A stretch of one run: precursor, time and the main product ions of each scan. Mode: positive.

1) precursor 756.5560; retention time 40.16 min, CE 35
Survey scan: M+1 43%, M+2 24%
421.8011 16
476.4073 29
478.5059 100
496.3259 63
500.2940 38
518.1772 6
520.5591 6
559.4741 13
573.4767 17
608.2389 5
623.2848 4
643.2885 17
675.0125 16
738.0638 27

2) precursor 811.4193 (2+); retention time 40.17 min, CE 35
666.2415 14
680.3460 72
681.4506 5
722.9545 20
728.5767 5
736.8206 100
737.4794 32
788.5428 21
793.2858 4
794.0162 7
802.0643 4
1066.5148 9
1164.5042 10
1165.5432 20
1166.4690 6
1221.5039 4
1222.5065 9

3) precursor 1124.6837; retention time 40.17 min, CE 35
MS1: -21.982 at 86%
995.5624 7
1065.5817 27
1066.5820 100
1105.7411 7
1106.6031 23

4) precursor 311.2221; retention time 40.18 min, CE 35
176.9810 10
202.9999 5
204.0314 31
205.0614 9
206.0512 10
209.1346 7
210.2294 11
211.1796 7
245.1372 19
246.0929 72
247.0888 45
248.0313 34
248.9545 6
267.9597 5
269.0742 11
270.0632 39
283.1231 51
284.1277 100
293.3149 12

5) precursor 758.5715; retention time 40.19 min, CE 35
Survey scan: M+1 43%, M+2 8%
263.3214 6
281.3141 29
284.2334 33
478.5351 39
496.3493 94
497.4406 28
498.4597 22
502.3633 100
520.3042 19
573.5646 5
575.8626 6
617.4468 7
740.7730 23

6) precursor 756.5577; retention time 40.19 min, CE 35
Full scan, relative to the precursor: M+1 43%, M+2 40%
301.0590 4
324.3970 29
453.4098 14
476.4963 5
478.4463 32
493.2104 8
496.4193 35
500.4977 100
502.3758 7
518.3719 6
519.4041 28
559.3749 7
573.1631 35
615.9513 11
695.8660 14

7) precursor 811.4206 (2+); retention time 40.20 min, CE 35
666.1924 9
680.2168 40
680.9721 13
722.8577 12
736.9490 100
737.9599 4
788.3072 15
789.0013 6
793.6495 12
1066.5464 8
1164.7563 9
1165.6312 15
1166.5996 5
1222.5129 6

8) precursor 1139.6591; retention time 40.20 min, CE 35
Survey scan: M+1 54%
1081.5443 100
1082.5857 5
1121.5859 39

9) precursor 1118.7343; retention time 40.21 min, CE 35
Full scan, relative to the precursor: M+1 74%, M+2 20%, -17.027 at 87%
485.5151 32
596.2858 6
610.2135 10
613.4923 12
898.1362 40
995.2981 100
1018.4905 20
1074.4797 42

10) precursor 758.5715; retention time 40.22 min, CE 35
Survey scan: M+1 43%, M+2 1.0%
319.2559 38
443.3198 33
496.4619 62
498.3395 16
502.4047 100
573.7424 36
714.1932 36

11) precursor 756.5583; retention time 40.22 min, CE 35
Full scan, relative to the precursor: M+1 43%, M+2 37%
377.0619 7
411.1821 12
441.3560 8
455.0081 19
476.4509 6
478.3684 100
482.7141 13
496.2928 38
500.3939 65
541.3947 13
559.2995 33
563.1191 7
573.0515 55
582.1371 8
651.6639 46
731.3060 17
737.6012 8
738.5858 56

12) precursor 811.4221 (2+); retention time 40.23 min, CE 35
665.9897 5
666.6107 15
680.2523 54
681.0139 17
722.8492 17
723.5054 4
727.7592 6
728.5070 6
736.8018 100
737.4704 36
788.4776 21
793.4384 9
995.4450 6
1065.4194 6
1066.5062 8
1164.5551 10
1165.5150 21
1166.6125 7
1221.5432 4
1222.4874 9

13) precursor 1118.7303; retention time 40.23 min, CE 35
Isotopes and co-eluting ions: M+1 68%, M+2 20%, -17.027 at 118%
610.5062 100
682.4694 56
1035.7498 26
1082.8003 28
1101.3782 40

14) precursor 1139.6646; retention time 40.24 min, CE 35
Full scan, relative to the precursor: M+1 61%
1010.4821 4
1081.5712 100
1121.6021 39

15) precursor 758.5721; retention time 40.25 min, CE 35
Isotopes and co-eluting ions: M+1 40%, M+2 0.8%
265.1165 17
478.3173 71
496.3974 100
500.4606 7
502.3792 59
520.3697 7
543.4634 17
573.5411 48
589.3350 8
650.5316 10
712.4155 8
740.5204 6

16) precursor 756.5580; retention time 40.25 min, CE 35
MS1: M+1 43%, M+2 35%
339.0261 11
443.0258 6
478.3656 44
490.0590 14
496.2562 38
500.4296 100
502.2530 17
520.4858 12
573.5443 28
594.6190 5
615.3829 15
627.8268 38
663.4311 11
738.8262 12

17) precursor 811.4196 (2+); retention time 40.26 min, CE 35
666.2374 11
680.4178 52
722.9509 13
736.9907 100
788.5157 17
793.7610 9
1066.4948 6
1164.4877 6
1165.5365 13
1166.4807 5
1222.5383 8

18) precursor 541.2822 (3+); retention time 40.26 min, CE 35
491.4481 13
497.9133 4
509.7119 6
525.7986 7
736.5236 100

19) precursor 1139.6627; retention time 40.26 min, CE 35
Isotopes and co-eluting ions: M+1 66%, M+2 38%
1010.5500 4
1081.5482 100
1121.5964 40

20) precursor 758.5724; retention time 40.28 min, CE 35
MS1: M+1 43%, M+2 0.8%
319.6795 52
419.1386 15
477.7090 6
478.5822 44
479.5385 11
496.3459 54
502.3089 100
573.2546 17
575.1679 11
575.8834 5
611.5474 19
616.5322 4
740.7281 13

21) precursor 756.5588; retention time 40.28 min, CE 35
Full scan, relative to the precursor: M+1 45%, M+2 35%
415.4597 9
478.2904 51
494.6539 6
496.4046 100
500.0636 30
500.6949 6
518.5395 87
520.4531 19
573.1936 8
604.5698 47
615.2778 35
618.2858 7
634.4006 16
643.3718 18
702.3721 12
703.3632 13
707.0196 42
738.2441 18

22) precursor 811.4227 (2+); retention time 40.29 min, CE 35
666.2686 11
680.2823 47
680.9824 17
722.7971 12
723.4217 4
728.1819 6
736.7872 100
737.4830 33
788.5630 21
793.4188 6
794.1176 5
802.0969 5
995.4641 5
1065.4485 5
1066.4366 8
1164.5015 8
1165.5248 18
1166.5656 5
1222.5682 7

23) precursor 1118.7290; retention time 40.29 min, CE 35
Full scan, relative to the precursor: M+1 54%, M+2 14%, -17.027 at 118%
561.0142 42
572.1978 36
649.6163 34
691.3101 24
732.1519 35
834.8824 42
1054.3907 31
1090.2958 36
1100.3883 100

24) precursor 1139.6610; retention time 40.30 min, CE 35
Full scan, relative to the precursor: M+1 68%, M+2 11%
1081.5503 100
1121.6146 38

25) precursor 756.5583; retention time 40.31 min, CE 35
331.2595 9
378.0417 12
478.5035 75
494.0584 7
496.4066 100
499.3618 19
500.4862 65
502.5037 37
517.8936 19
518.5883 12
519.8774 11
569.3707 9
597.7292 13
598.7723 24
615.2117 7
737.9594 46
738.6209 5

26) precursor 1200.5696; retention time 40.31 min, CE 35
799.5845 97
826.4254 25
829.3984 86
844.4899 47
857.3270 30
885.3889 100
1182.5474 72

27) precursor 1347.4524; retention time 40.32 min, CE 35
993.3318 60
1032.2251 98
1268.9479 100
1287.1221 34
1296.7344 93

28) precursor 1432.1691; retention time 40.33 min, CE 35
914.5083 39
1115.8359 100
1413.8275 28

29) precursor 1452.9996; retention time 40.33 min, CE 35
610.2983 22
1081.3175 100
1082.2712 32

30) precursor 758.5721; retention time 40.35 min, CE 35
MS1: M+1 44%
478.4913 100
479.2379 22
495.8261 27
496.4442 83
500.4800 12
502.4971 29
520.1984 22
573.4260 35

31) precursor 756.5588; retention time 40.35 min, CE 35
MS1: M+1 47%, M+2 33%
441.4626 7
476.6589 8
478.4861 40
494.0907 11
496.3152 56
500.3660 100
541.2856 6
573.7595 12
586.7225 8
679.6365 6
692.0999 7
738.4088 27
739.5781 12

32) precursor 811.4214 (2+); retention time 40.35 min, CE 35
666.1179 9
680.2734 34
680.9644 10
722.9179 13
728.0807 6
736.9466 100
737.9737 7
788.5035 17
793.6625 12
1066.4863 6
1164.6943 7
1165.5959 14
1166.5509 6
1221.7059 4
1222.4670 6

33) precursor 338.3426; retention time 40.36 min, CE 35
135.1294 5
163.1416 7
177.2215 4
212.2485 5
268.2824 6
282.3223 5
321.2464 100

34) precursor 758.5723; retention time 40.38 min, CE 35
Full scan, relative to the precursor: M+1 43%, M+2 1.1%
422.4363 7
476.3694 31
478.3670 50
496.4356 100
497.5342 24
501.3771 12
502.2984 77
503.3306 9
573.3830 47
575.4897 41
602.0048 14
611.4454 5
697.5699 35
725.9797 7
731.1490 17

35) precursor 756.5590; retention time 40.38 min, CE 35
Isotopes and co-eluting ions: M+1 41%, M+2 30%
373.2991 23
422.5029 13
464.4951 16
476.5463 6
478.3376 68
496.3794 100
500.5565 19
502.1157 5
517.6896 30
559.3738 6
573.4696 23
594.1537 17
598.3070 7
626.3489 11
709.7996 17
737.7354 15
738.6126 18

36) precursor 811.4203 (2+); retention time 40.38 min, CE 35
666.3850 17
679.9030 13
680.5447 39
723.0178 16
728.0154 6
736.3331 12
737.0224 100
788.3674 15
789.1012 6
793.6562 10
995.4937 4
1066.5591 6
1164.5763 6
1165.5316 14
1166.5386 5
1222.6055 8

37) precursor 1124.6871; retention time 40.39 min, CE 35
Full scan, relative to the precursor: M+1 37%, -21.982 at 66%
995.5853 6
1065.5774 33
1066.5676 100
1096.6664 4
1105.7937 10
1106.6173 21

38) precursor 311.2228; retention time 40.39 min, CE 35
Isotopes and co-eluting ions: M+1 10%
176.9987 6
203.1902 5
203.9445 22
205.0589 6
206.0178 12
209.1472 5
210.1060 8
211.0554 8
245.1101 14
246.0809 68
247.0499 42
248.0547 35
249.1504 5
268.9918 14
269.9705 32
282.1561 7
283.1221 51
284.0188 100

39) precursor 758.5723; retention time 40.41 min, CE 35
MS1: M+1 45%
317.3003 14
475.5770 7
476.4561 20
478.3667 18
496.3746 54
497.2187 11
500.9088 34
501.6122 7
502.4072 100
520.6860 21
575.4103 8
740.5079 9

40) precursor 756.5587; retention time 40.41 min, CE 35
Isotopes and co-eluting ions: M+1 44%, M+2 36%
330.3907 33
397.8572 8
478.4632 91
493.6009 21
496.2448 100
500.3398 90
502.6501 23
503.5983 8
517.7584 9
518.3616 40
546.0200 17
573.1409 23
599.4479 9
609.0137 8
615.5195 18
724.4651 16
728.6633 10
738.1751 34
739.5766 10

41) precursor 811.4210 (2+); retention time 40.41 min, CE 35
666.1718 13
680.2506 44
681.0586 15
722.8222 15
723.5838 5
728.1409 8
736.7709 100
737.5089 33
788.4937 21
794.1213 8
1065.2961 4
1066.4297 6
1164.4589 10
1165.4836 18
1166.5662 6
1222.6085 8

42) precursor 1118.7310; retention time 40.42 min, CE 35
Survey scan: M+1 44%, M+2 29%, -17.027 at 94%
534.3447 53
756.2634 100
875.2629 43
1043.5656 58
1046.7104 44
1100.5359 49

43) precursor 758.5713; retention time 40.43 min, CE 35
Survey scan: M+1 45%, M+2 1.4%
281.3326 84
443.0765 48
478.4703 91
496.2863 85
497.2285 41
502.4202 82
573.7900 13
575.4147 100
611.6771 42
660.4559 18
741.3759 10

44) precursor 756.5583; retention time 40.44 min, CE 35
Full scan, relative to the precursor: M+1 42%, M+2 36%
478.7401 94
496.1026 80
496.7539 44
499.9435 45
500.7126 100
502.5147 72
520.6211 35
550.6475 57
573.4800 59
601.4628 16
615.2924 33
615.9269 9
622.5267 22
623.6414 25
642.2505 28
658.3661 38

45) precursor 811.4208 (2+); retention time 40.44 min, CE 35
666.2892 11
667.1398 5
679.8201 9
680.5972 55
723.1276 12
728.4681 4
736.5422 32
737.2116 100
788.4844 18
793.7659 9
1066.5620 8
1164.7074 8
1165.6006 13
1166.6189 5
1222.5179 5
1223.5322 5

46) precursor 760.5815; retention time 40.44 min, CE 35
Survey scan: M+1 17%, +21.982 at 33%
229.2086 7
292.3391 8
433.4320 7
437.0593 7
441.3624 18
453.4373 9
454.1187 7
480.0143 19
496.5711 21
497.2855 28
502.5276 9
503.5700 34
504.5700 39
527.0007 9
548.4276 8
549.0995 11
550.8400 7
574.9254 36
575.6424 100
594.1417 10
696.4926 11
706.7205 9

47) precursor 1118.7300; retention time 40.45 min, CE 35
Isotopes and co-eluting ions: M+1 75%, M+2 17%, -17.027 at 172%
597.5455 100
600.7129 29
706.5706 17
764.0876 65
833.9779 68
955.4148 23
1058.3760 46
1082.6477 46
1100.3658 34

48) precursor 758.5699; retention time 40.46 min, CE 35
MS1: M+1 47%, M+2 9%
257.0829 25
344.0608 30
443.4110 48
478.5004 75
495.4575 31
496.5756 59
497.3898 19
502.3242 100
573.5903 67
575.7225 29
726.8007 12

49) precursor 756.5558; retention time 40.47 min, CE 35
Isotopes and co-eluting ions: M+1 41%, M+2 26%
282.0907 12
287.2938 11
312.0003 8
448.3428 6
478.4101 100
488.7241 47
496.3606 26
500.4286 87
520.6405 11
573.3569 35
609.5909 39
729.0892 68
738.3710 14

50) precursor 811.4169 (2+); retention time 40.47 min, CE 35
666.4636 11
680.2902 52
681.0512 12
722.9702 14
736.8176 100
737.5445 23
788.4824 21
793.6774 10
1065.5413 5
1066.5292 7
1164.5659 9
1165.5288 18
1166.4961 5
1222.5481 8

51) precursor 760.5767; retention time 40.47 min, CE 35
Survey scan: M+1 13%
223.1458 12
277.0994 30
281.1646 16
451.0507 16
467.0995 42
479.3237 12
480.4294 21
489.2238 12
497.3223 31
498.3691 62
502.3153 14
503.4388 14
504.4717 11
521.4004 31
549.2595 31
566.2894 22
575.3336 100
576.8897 11
612.8953 17
613.6805 32
706.6539 17
742.4388 24

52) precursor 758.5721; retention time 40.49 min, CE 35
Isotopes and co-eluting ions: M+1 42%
422.0908 6
478.3932 52
496.2772 100
502.4922 63
520.3930 23
573.5895 25
575.4811 45
599.4514 15
618.1924 4
648.8968 8

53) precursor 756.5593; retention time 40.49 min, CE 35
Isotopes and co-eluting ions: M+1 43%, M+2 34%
325.1332 44
476.3280 49
478.3818 85
494.4318 11
496.4315 100
499.8710 45
500.4865 63
504.4308 15
517.8848 9
520.6053 13
541.7468 31
569.7087 13
573.4233 23
610.3925 9
615.3671 5
673.8593 13
709.8779 14
738.3484 46

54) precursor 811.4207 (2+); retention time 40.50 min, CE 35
666.2375 12
680.2062 45
680.9559 13
722.7480 13
723.4619 5
727.9070 6
736.7381 100
737.5045 30
788.5330 25
794.0074 9
995.5629 4
1066.4559 7
1164.4546 8
1165.5092 16
1166.6473 4
1221.5940 4
1222.5149 7

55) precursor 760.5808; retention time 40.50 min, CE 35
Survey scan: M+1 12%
326.1299 11
409.3802 7
453.2253 30
478.4616 10
479.8385 26
496.3776 8
497.4425 5
498.4508 16
502.6954 19
503.3041 20
504.4081 44
547.4450 4
549.2839 11
551.6332 6
575.4285 100
576.3759 8
584.9022 6
619.6422 17
635.5200 5
654.4174 9
679.7331 5
742.6060 5

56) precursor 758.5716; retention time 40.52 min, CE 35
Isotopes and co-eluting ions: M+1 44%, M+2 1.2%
281.3319 6
429.0742 5
478.4500 56
496.4144 38
498.2227 9
502.4331 100
520.2354 6
573.4907 39
575.2744 32
686.3432 17
740.0208 29

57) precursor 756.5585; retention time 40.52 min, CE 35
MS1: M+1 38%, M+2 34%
303.3402 8
433.9018 18
496.2094 91
500.5013 100
614.5085 17
615.2982 36
685.9940 44
700.3801 31
719.3569 16

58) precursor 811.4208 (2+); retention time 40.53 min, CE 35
666.2043 12
680.2349 52
680.9549 14
722.8062 12
728.0482 5
736.7687 100
737.5872 31
788.4955 20
793.3690 5
794.1074 6
802.2857 5
995.5203 5
1065.4761 4
1066.4338 8
1164.6454 10
1165.5190 19
1166.4884 7
1222.4822 7

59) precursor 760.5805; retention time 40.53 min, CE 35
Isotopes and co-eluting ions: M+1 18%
282.0578 6
283.0405 12
335.6837 9
389.4651 5
401.1895 10
402.3099 16
445.4196 11
453.1428 14
457.4188 5
479.3575 11
497.4228 7
498.5317 18
503.2485 33
504.5300 34
545.4313 6
547.2267 18
549.3591 8
575.5961 100
577.6288 9
655.2147 11
716.2374 7
742.4730 14

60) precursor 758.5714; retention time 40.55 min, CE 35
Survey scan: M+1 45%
313.7127 6
318.3348 5
478.3685 100
496.1041 35
502.3722 42
520.5168 19
522.4777 4
736.2965 13

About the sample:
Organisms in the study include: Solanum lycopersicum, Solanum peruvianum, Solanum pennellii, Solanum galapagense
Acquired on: LTQ-FT (Thermo Fisher Scientific)
This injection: cultivar: LA3858; organism: Solanum peruvianum; tissue: fruit
Dataset: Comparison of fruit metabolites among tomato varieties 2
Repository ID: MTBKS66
